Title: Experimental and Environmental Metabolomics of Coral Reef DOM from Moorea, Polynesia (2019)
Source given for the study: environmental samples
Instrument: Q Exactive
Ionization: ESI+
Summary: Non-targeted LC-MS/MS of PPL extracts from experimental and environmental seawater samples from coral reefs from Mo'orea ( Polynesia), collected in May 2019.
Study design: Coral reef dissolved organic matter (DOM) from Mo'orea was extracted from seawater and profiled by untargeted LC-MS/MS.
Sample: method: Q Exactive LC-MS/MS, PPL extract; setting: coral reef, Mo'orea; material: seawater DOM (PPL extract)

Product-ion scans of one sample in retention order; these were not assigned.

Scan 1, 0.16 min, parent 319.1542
319.1562|100
301.1442|60
273.1492|57
301.1798|41
255.1391|36
213.1277|36
145.1015|34
157.1013|34
273.1129|32
161.0964|30
301.1079|29
199.1122|28
231.1384|27
119.0858|26
227.1434|26
171.1174|26
187.1115|26
185.1326|25
245.1537|25
217.1227|22
259.1333|22
283.1339|22

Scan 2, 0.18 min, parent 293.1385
275.1304|100
229.1227|97
247.1319|91
187.1122|79
159.1170|74
119.0858|62
215.1072|61
173.0968|60
275.1657|60
233.1163|58
201.1282|55
157.1014|55
205.1222|53
145.1013|53
159.0807|51
161.0962|50
191.1068|50
219.1376|47
131.0857|46
175.1116|45
201.0913|45
147.0803|45

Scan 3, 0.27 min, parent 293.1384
275.1289|100
247.1324|89
229.1227|87
159.1171|72
187.1115|69
201.1276|64
275.1598|64
205.1220|63
233.1159|57
191.1070|54
173.0963|54
215.1077|54
119.0855|53
133.1012|51
175.1113|51
161.0962|51
201.0909|51
145.1014|49
105.0698|47
121.1011|47
219.1375|44
149.0961|44

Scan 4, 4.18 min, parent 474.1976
421.1535|100
439.1700|82
375.1456|80
403.1404|63
393.1190|60
393.1568|58
474.2045|56
361.1299|53
379.1408|51
343.1192|50
315.1239|45
357.1350|45
439.1192|43
333.0979|39
375.1071|39
347.1136|38
333.1349|38
407.1400|37
411.1208|37
257.1185|36
329.1400|36
361.0925|35

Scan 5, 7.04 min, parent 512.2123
477.2255|100
459.2034|99
463.1513|97
399.1859|97
417.1479|93
445.1379|89
99.0442|84
109.0649|77
357.1333|77
385.1275|74
339.1598|73
367.1548|73
477.1704|72
311.1281|70
135.0803|70
107.0856|69
385.1660|68
297.1127|67
371.1482|66
83.0493|64
121.0649|64
403.1330|64

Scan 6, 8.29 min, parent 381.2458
381.2460|100
93.0699|17
81.0700|15
177.1274|14
121.1012|12
95.0855|12
105.0699|10
107.0855|10
133.1012|9
79.0544|9
121.0648|9
119.0856|8
109.0648|7
145.1012|7
205.1588|7
159.1169|7
131.0855|7
147.0804|6
91.0542|6
303.1590|6
243.1382|6
109.1012|6

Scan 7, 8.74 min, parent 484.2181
417.1964|100
435.1634|96
357.1703|79
329.1384|78
435.2162|75
375.1435|74
389.1590|70
389.1972|68
371.1861|65
357.1328|64
385.1647|63
315.1595|61
283.1330|60
343.1547|60
297.1120|57
329.1756|57
449.2234|57
339.1593|57
287.1281|56
375.1814|56
297.1485|55
315.1229|55

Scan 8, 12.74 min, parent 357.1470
357.1474|100
240.2314|5
135.0804|4
93.0696|4
121.0651|3
310.9087|3
95.0855|3
81.0702|3
168.2031|3
123.0799|2
